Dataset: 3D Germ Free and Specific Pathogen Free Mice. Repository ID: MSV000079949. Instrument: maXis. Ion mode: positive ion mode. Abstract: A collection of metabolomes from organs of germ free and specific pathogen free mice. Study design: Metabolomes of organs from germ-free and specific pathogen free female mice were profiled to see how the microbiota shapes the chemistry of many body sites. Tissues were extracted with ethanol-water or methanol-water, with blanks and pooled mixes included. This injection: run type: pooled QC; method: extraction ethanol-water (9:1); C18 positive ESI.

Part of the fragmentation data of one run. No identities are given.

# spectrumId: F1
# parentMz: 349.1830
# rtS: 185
98.974  10
122.069  14
128.995  14
149.014  14
155.043  16
160.952  15
172.929  7
174.095  13
220.959  11
228.817  10
231.958  18
239.915  11
240.944  13
252.910  14
252.932  8
265.811  9
280.182  8
296.902  11
349.181  100

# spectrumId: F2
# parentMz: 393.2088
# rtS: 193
111.083  12
118.994  11
138.968  11
143.085  8
144.004  6
149.022  8
152.021  9
167.046  10
178.017  8
181.953  7
186.076  10
196.021  8
208.973  7
212.928  8
228.976  7
229.229  9
230.984  12
232.873  9
240.109  7
248.833  8
251.130  8
253.090  7
279.168  10
291.966  8
307.138  8
310.968  8
320.903  8
393.210  100

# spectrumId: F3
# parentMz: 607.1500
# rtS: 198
119.155  9
186.036  7
204.043  8
226.035  7
279.092  19
280.086  6
281.092  6
301.073  100
301.116  7
302.075  20
303.068  15
303.845  6
307.077  14
311.196  6
316.075  11
317.037  7
329.027  6
329.069  17
330.069  7
331.238  8
332.230  6
353.055  7
371.065  8
371.153  8
466.151  6
571.253  6
580.182  7
595.111  9

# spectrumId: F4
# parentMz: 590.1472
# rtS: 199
54.943  8
108.041  5
156.009  7
205.049  6
216.128  6
219.146  9
244.056  5
259.017  6
279.089  94
279.141  8
280.096  20
281.091  9
282.080  5
298.061  7
299.054  7
307.087  12
309.166  5
310.108  100
311.108  18
311.253  6
312.106  7
313.184  6
353.058  5
373.082  5
389.084  5
521.080  5
525.937  5
574.284  7

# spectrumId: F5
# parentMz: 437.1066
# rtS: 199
92.050  12
108.041  10
122.072  10
124.085  13
156.012  28
167.013  12
186.038  13
188.028  9
204.049  9
258.946  10
279.090  100
280.096  21
281.093  16
298.060  20
299.123  9
308.100  13
317.039  15
335.048  14
336.049  9
353.056  22
354.063  14
355.057  10
371.011  10
371.070  33
372.077  22
373.064  11
375.189  10
383.073  10

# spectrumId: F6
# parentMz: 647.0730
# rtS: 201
130.038  12
156.010  29
157.014  14
181.091  14
186.029  13
204.042  35
237.078  15
268.218  12
279.090  100
281.096  13
301.073  13
325.051  13
366.991  12
368.988  54
369.988  22
370.983  21
386.016  12
387.000  35
388.993  16
391.124  17
404.011  13
409.130  18
438.026  13
441.068  12
472.092  12
518.133  14
609.105  13
635.134  17

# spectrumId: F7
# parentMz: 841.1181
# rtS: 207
117.953  8
132.043  6
183.094  7
271.033  7
293.013  97
293.076  5
293.916  6
294.017  13
294.751  5
295.011  33
296.011  21
297.003  10
298.981  5
300.961  5
301.072  100
302.073  19
303.373  7
304.239  6
311.021  9
321.067  5
365.020  5
568.015  5
572.103  5
578.996  6
579.779  5
581.003  5
583.053  6
597.013  8

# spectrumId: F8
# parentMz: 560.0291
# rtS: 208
75.993  2
82.008  2
92.047  2
108.045  3
110.855  2
117.096  2
156.011  22
157.017  3
190.785  2
271.030  54
272.034  5
272.315  2
273.029  6
279.088  3
293.013  100
294.013  10
294.073  3
299.001  2
311.019  4
326.989  2
328.979  2
330.983  2
345.000  2
345.663  2
363.009  3
365.015  3
383.928  2
498.561  2

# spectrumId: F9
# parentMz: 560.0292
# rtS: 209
57.945  2
110.059  2
115.136  2
116.029  4
136.087  2
156.010  18
157.014  4
158.010  4
172.013  2
199.968  2
231.976  2
235.974  2
244.151  2
271.031  28
272.030  5
273.024  3
292.904  2
293.013  100
294.014  5
294.138  2
308.983  2
311.025  6
316.920  2
326.996  4
344.998  5
448.913  3
521.986  2
546.321  2

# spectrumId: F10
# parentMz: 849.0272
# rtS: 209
92.054  16
271.030  45
272.039  16
293.018  20
306.980  13
307.235  15
308.985  100
309.048  11
309.986  40
311.971  11
316.004  13
330.973  12
344.994  11
363.004  11
456.513  11
462.003  12
503.969  11
557.083  10
565.013  12
579.004  34
579.997  12
581.003  20
583.019  12
597.008  21
597.097  15
598.008  12
599.005  25
638.810  12

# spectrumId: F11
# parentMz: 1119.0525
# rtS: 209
131.060  5
271.027  7
293.020  4
308.984  7
314.997  7
344.998  4
499.254  4
563.020  4
572.207  4
576.099  4
578.745  4
579.001  51
580.000  20
580.909  4
580.999  10
596.878  4
597.013  100
598.012  27
599.004  19
600.008  5
600.994  6
615.012  4
848.738  4
849.021  13
849.167  4
851.029  6
903.941  3
905.986  4

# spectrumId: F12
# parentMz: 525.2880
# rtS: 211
136.930  9
156.010  10
186.912  9
219.196  8
237.997  10
248.905  8
255.045  8
271.037  18
301.092  8
304.846  10
328.075  9
328.839  7
330.070  9
340.901  7
344.991  10
364.932  10
378.936  8
388.931  10
389.017  9
401.000  13
401.032  8
402.019  9
450.916  9
459.811  7
480.081  11
493.766  10
498.939  7
525.290  100

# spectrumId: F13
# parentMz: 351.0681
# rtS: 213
136.932  7
137.042  7
140.062  6
140.105  5
161.096  7
163.078  8
172.087  5
173.095  100
173.901  6
174.102  11
181.811  8
187.093  8
190.177  6
202.885  5
205.086  14
209.027  6
217.917  10
228.135  6
229.094  7
231.108  6
232.088  8
238.065  7
257.959  7
272.880  7
287.851  7
295.031  5
305.197  7
351.070  8

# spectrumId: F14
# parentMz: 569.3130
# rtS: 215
140.069  7
166.926  8
169.028  11
186.980  8
271.035  6
289.120  12
293.027  7
303.983  6
310.863  6
319.012  8
323.015  7
356.983  7
365.054  7
385.032  9
392.830  8
406.945  8
421.485  7
432.973  7
436.978  6
439.895  6
446.852  7
463.005  7
466.739  6
468.432  7
478.910  6
509.985  7
528.996  7
569.315  100

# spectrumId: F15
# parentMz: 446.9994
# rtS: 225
71.900  16
92.048  14
108.045  49
130.017  17
133.941  13
156.011  100
157.010  13
201.845  15
285.020  60
286.014  19
287.017  50
305.996  13
313.004  16
313.997  14
322.969  27
324.974  15
333.317  13
341.980  22
342.977  34
344.984  15
358.985  70
360.981  33
361.990  15
364.902  14
376.997  42
377.074  14
377.997  35
378.995  25

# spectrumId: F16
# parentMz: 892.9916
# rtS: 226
156.010  20
191.965  19
285.019  100
287.019  58
307.001  39
328.983  25
466.966  15
467.982  37
468.483  28
469.982  15
473.974  14
474.033  15
482.985  15
483.482  15
483.987  21
485.992  16
488.502  13
558.501  15
593.024  24
606.981  27
608.972  21
611.008  18
612.982  14
624.985  61
625.996  33
626.987  56
627.994  25
628.985  21

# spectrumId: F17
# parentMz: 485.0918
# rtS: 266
108.043  8
156.012  13
156.077  28
157.010  7
157.077  9
158.013  9
178.120  8
218.021  7
228.042  9
246.106  8
283.175  6
293.088  9
298.205  8
311.080  100
312.083  21
313.085  10
330.059  27
331.053  7
349.027  18
364.200  9
367.037  12
368.050  8
369.020  11
369.053  7
371.043  9
385.047  54
403.055  7
426.064  8

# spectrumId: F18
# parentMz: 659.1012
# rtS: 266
172.911  9
210.112  8
211.151  10
273.265  12
312.069  6
315.083  10
328.180  10
347.155  8
349.035  100
350.040  11
350.079  8
350.730  7
351.031  18
351.192  11
352.011  10
352.026  8
352.044  7
352.051  12
353.151  8
385.044  7
386.051  7
409.025  10
460.967  8
541.010  7
547.018  6
571.039  7
604.252  10
659.092  6

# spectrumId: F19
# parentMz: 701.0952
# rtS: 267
92.048  6
131.172  4
142.053  4
240.004  4
311.082  7
312.082  4
326.019  4
333.062  54
334.071  5
335.053  4
355.044  100
356.047  15
367.037  6
373.055  4
385.048  4
387.049  4
389.036  5
391.012  4
391.043  5
391.275  4
427.004  5
509.774  4
513.079  4
587.059  5
641.320  4
659.088  9
663.086  5
681.077  4

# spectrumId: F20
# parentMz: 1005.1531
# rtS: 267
311.080  29
333.064  45
334.061  14
343.093  11
355.044  19
366.107  8
375.061  10
465.001  9
598.155  8
604.707  10
658.403  14
658.581  12
659.099  100
660.098  62
660.920  8
661.096  17
661.177  9
661.216  9
662.100  8
663.092  8
665.614  9
676.992  8
677.111  13
695.080  15
697.056  12
698.062  9
770.967  10
780.051  8

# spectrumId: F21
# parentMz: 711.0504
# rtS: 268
89.118  9
108.047  11
133.089  10
156.012  12
156.080  11
167.077  9
195.102  8
233.854  8
241.037  12
242.038  12
311.081  100
312.080  12
313.071  12
314.156  8
333.062  8
349.024  11
400.978  18
401.111  10
401.979  8
402.972  16
418.988  9
422.959  11
454.092  8
461.074  9
517.247  9
577.289  11
676.065  8
678.063  10

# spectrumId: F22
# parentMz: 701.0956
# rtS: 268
104.060  7
184.069  6
209.942  7
245.109  7
254.024  7
311.084  7
326.400  6
333.063  36
333.127  8
334.065  23
355.045  100
355.103  9
356.050  16
357.045  7
358.125  8
367.040  7
385.042  7
386.047  6
387.044  8
389.052  6
437.036  9
481.467  6
494.845  6
507.980  7
544.539  7
550.996  6
581.998  7
681.072  7

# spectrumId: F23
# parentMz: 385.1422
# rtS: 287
81.045  9
95.059  9
122.076  12
124.087  9
164.916  8
174.922  8
186.033  8
187.119  11
189.087  8
191.063  8
197.095  9
198.102  100
199.105  13
200.113  9
201.116  8
204.042  15
206.044  9
212.129  8
214.096  55
215.097  19
217.982  9
237.124  9
269.049  9
286.968  9
303.190  10
313.212  10
319.166  13
383.322  8

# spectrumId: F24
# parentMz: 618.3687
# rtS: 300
191.076  11
192.087  8
203.082  13
212.036  9
233.131  11
251.925  7
278.190  100
279.195  24
279.232  10
281.315  8
302.964  7
318.891  12
329.016  12
331.205  8
362.866  10
365.001  10
396.079  10
425.120  9
438.171  9
457.240  12
461.082  10
477.936  10
489.175  10
502.854  8
505.166  10
511.917  11
541.870  13
550.870  8

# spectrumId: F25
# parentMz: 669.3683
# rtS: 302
61.018  10
87.043  7
117.066  15
127.052  10
128.986  7
133.084  7
164.923  9
175.214  9
205.094  8
206.886  8
233.136  23
234.140  8
240.016  8
256.005  7
267.079  9
277.898  11
278.189  100
279.190  18
280.194  7
307.023  9
325.208  8
336.996  8
370.923  8
424.858  7
435.072  7
446.906  7
513.006  7
540.099  10

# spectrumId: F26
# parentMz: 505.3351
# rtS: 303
145.085  10
170.993  10
188.959  11
210.998  8
235.886  13
247.052  11
256.979  12
312.955  14
319.186  8
319.910  11
322.900  8
328.227  10
329.250  9
340.127  12
341.000  11
343.214  9
370.969  9
372.981  8
379.807  12
385.906  10
443.882  11
452.048  9
462.988  8
471.193  10
484.184  10
485.011  9
489.834  9
505.332  100

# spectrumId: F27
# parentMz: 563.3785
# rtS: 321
102.128  11
115.085  11
133.967  11
151.008  27
167.023  9
178.020  10
206.966  9
232.946  13
242.954  12
247.043  13
296.817  11
324.886  10
327.000  11
344.907  10
349.058  10
352.106  11
353.196  11
354.902  8
359.018  13
362.847  11
363.950  16
408.029  9
426.003  8
426.031  11
483.699  10
489.593  13
490.966  10
563.372  100

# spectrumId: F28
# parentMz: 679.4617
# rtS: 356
87.061  15
137.009  9
142.942  11
179.987  11
201.106  9
248.156  9
256.986  11
270.103  11
283.152  11
337.124  10
341.070  9
350.976  9
354.935  12
358.731  11
372.962  9
379.974  11
398.135  8
417.954  11
419.007  8
441.038  10
448.008  10
458.214  10
460.749  9
478.684  10
496.956  9
598.991  9
608.805  11
679.460  100

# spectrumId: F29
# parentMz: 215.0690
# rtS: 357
93.907  28
95.016  30
100.988  34
103.058  40
114.010  27
127.056  37
131.006  53
133.096  39
133.971  55
137.867  28
143.030  45
151.937  38
154.037  47
169.983  52
174.087  18
178.040  33
184.110  69
185.111  38
187.783  25
190.050  46
198.095  34
204.054  46
212.106  100
213.108  46

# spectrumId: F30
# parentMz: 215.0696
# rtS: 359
50.029  8
84.994  10
93.060  10
103.012  10
113.966  10
134.985  9
145.063  8
151.945  8
154.065  16
155.075  8
181.087  9
183.100  14
184.110  52
187.846  7
194.095  16
196.108  10
210.069  8
211.099  8
211.761  8
212.107  100
213.112  15

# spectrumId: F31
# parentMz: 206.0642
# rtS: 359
56.889  20
56.923  33
84.995  38
124.087  39
145.099  44
162.059  45
171.998  50
178.073  22
183.103  31
183.808  47
183.865  38
184.109  100
185.111  48
196.119  23
199.053  47

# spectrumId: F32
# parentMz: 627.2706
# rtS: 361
156.806  3
159.918  3
161.922  3
212.137  5
241.105  9
267.779  3
268.096  90
269.099  21
270.105  3
285.097  6
286.105  4
286.198  3
287.115  4
309.127  3
310.198  3
311.814  3
312.284  3
313.131  100
314.137  53
314.181  4
315.136  13
315.182  4
315.744  3
316.097  3
316.147  3
325.033  3
358.032  3
401.012  3

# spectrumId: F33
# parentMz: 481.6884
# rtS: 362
209.111  9
268.098  9
297.086  16
306.101  10
311.111  33
314.184  11
318.011  8
320.114  17
325.055  7
325.123  100
326.123  50
326.245  8
327.802  11
328.015  8
328.097  8
330.077  11
334.087  14
334.132  34
335.124  7
341.100  8
341.133  11
342.117  19
344.104  10
372.118  10
424.075  7
442.062  8
446.991  7
481.688  11

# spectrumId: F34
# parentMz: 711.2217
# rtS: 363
237.216  2
250.224  3
268.094  3
275.735  2
328.094  3
333.103  2
335.101  2
336.121  44
337.121  16
342.117  7
346.102  3
388.060  4
388.088  3
393.433  2
398.090  81
399.094  15
406.070  3
416.102  100
416.152  4
417.105  31
417.167  2
418.102  10
420.095  3
421.064  2
440.120  3
489.675  4
490.171  2
711.221  3

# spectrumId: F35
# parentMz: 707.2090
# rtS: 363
46.000  3
186.136  3
292.177  3
297.149  4
304.188  4
328.074  3
334.093  5
336.120  100
337.124  18
342.105  3
376.078  3
391.102  5
392.062  3
397.905  4
398.088  41
398.147  5
398.222  3
399.088  3
400.271  3
408.066  5
409.070  3
416.101  51
417.109  7
434.104  5
449.031  3
601.270  3
682.270  3
705.183  3

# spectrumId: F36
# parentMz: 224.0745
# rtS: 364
84.996  18
90.905  31
104.084  22
105.977  25
113.964  16
115.999  18
121.022  23
122.916  21
130.978  13
132.887  15
135.043  23
149.019  37
156.075  18
182.098  20
182.995  11
184.111  100
184.944  13
195.107  12
196.111  22
199.760  30
201.049  25
208.212  15
212.108  55

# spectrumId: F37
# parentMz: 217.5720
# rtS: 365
56.976  12
66.985  11
80.950  10
92.903  9
94.987  14
95.049  11
97.990  12
115.999  11
123.150  10
129.061  11
131.076  14
162.094  13
167.082  21
168.079  15
184.110  100
190.106  19
195.104  11
196.111  11
197.084  9
200.107  10
204.060  14
204.079  14
207.072  13
211.914  14
212.105  49
213.120  10

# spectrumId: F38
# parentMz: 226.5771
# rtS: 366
84.996  47
97.990  61
109.095  60
112.049  42
113.964  72
124.988  31
125.077  53
131.001  55
132.011  51
149.016  41
150.049  44
166.066  42
167.026  52
182.858  36
184.109  100
185.009  23
185.115  48
197.078  44
200.993  37
201.927  57
212.104  75
212.125  46
215.095  53

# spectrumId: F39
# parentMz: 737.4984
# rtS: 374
117.087  10
149.019  10
180.020  8
184.073  24
190.015  8
195.841  11
211.932  12
226.044  10
227.106  10
329.918  8
337.121  10
343.947  8
350.928  8
397.235  9
415.155  9
431.142  7
479.189  8
513.047  10
514.868  7
516.019  10
530.693  8
579.273  7
590.252  10
608.938  8
614.764  7
626.232  9
671.417  8
737.504  100

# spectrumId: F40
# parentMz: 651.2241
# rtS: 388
142.950  10
164.923  9
187.198  8
206.080  14
213.253  12
222.887  9
251.168  9
274.900  8
297.190  10
311.132  9
323.787  9
330.886  9
336.122  59
336.179  9
337.106  100
338.107  29
339.109  15
414.255  11
417.015  10
434.956  10
490.895  9
502.021  11
521.070  10
543.342  9
552.953  9
592.983  10
593.017  9
596.124  10

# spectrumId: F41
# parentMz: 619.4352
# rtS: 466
121.098  14
130.065  15
147.045  13
163.151  13
164.928  14
176.067  14
228.859  11
246.889  12
259.176  11
267.079  15
274.910  10
277.146  11
298.950  11
321.238  18
322.261  9
325.162  10
337.208  10
363.229  12
363.286  10
367.279  10
429.504  10
447.061  11
470.275  10
473.254  10
502.332  10
615.947  13
617.561  13
619.432  100

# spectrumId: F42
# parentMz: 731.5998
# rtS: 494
117.052  7
117.085  7
170.063  6
184.023  14
184.073  100
184.125  10
185.075  14
186.073  7
194.999  7
207.991  8
281.842  6
313.272  8
314.847  8
327.198  7
330.344  6
331.221  7
366.259  7
367.333  6
417.385  6
449.322  7
459.130  7
493.034  9
505.310  6
538.382  6
542.477  6
650.323  8
667.488  9
729.476  11

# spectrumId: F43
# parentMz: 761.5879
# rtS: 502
124.997  11
161.111  11
166.836  11
184.073  100
185.074  10
200.861  10
242.283  14
267.086  8
294.121  8
329.247  8
331.165  8
337.139  9
340.872  9
383.054  9
409.858  9
437.203  8
522.574  7
537.392  7
617.526  9
628.384  8
636.582  8
645.052  11
674.347  7
698.527  9
701.536  10
709.048  9
726.956  11
761.596  12

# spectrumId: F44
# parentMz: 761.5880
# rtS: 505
79.077  8
86.094  10
184.074  100
185.075  15
186.068  8
186.236  12
223.184  9
295.144  8
314.286  8
315.273  11
335.120  10
337.099  11
338.275  11
351.177  11
421.244  8
461.215  10
505.108  10
537.390  9
548.684  8
548.759  11
599.974  9
621.489  8
621.738  9
623.529  8
725.546  9
759.592  8
759.633  8
761.578  11

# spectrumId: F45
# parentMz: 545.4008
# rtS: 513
137.132  11
153.054  8
154.025  9
164.928  7
176.062  8
199.092  11
206.169  10
232.136  9
243.291  10
247.198  10
270.808  12
271.155  10
285.229  12
320.308  7
326.902  7
335.199  9
341.308  8
361.216  14
371.158  9
382.329  8
395.169  11
409.273  10
421.019  8
422.987  8
423.036  9
471.374  11
486.197  7
545.399  100

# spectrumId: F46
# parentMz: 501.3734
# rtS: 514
88.073  8
99.085  7
124.118  6
146.910  5
164.143  7
180.057  7
200.117  6
203.109  6
210.978  5
229.124  6
284.810  5
293.194  5
305.179  7
353.259  7
354.119  5
361.100  9
383.244  6
385.169  4
385.204  4
399.345  4
400.252  4
413.301  5
427.275  7
441.189  4
443.157  6
445.806  10
457.279  6
501.375  100

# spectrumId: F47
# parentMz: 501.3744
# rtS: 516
154.996  12
191.118  10
197.083  11
203.075  12
209.117  13
213.134  9
226.941  10
236.977  8
251.124  10
255.211  10
264.267  10
282.076  16
283.115  9
287.150  12
308.212  9
331.657  9
341.111  8
369.202  12
399.008  9
401.119  10
405.775  8
408.157  15
408.221  9
416.131  12
457.266  10
457.359  8
499.371  12
501.373  100

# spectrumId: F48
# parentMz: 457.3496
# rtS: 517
86.092  12
129.056  9
133.927  8
133.969  7
135.012  9
164.951  7
167.180  5
184.893  8
201.162  11
230.136  9
281.108  9
311.290  12
313.272  9
315.213  13
317.115  10
322.311  8
327.377  7
343.210  5
391.318  5
399.250  6
401.219  5
402.733  9
427.365  6
437.185  8
440.221  6
457.350  100

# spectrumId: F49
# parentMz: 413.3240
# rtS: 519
93.067  10
140.963  13
148.122  13
184.067  7
188.017  6
247.240  8
278.283  8
317.909  9
331.216  13
343.218  14
361.017  7
371.172  5
396.435  12
413.322  100

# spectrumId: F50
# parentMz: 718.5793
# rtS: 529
106.110  9
151.108  8
184.018  7
184.072  100
185.076  7
196.075  11
206.055  9
221.231  8
239.235  9
247.246  7
264.232  8
267.265  8
280.892  8
306.275  8
323.884  10
333.227  7
356.889  8
421.171  7
421.220  9
471.302  9
478.323  9
537.392  7
576.501  8
577.508  14
579.541  7
655.026  8
659.311  8
715.398  9

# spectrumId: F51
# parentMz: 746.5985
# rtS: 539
123.132  11
128.952  10
132.102  12
184.072  100
185.073  12
190.909  15
225.103  11
230.087  10
245.224  11
246.068  12
247.999  9
343.224  10
357.192  9
367.317  10
393.329  12
422.100  11
455.354  10
508.486  11
534.137  10
563.520  10
603.530  10
605.552  11
606.543  12
606.961  16
685.484  10
743.566  9
744.581  20
746.606  14
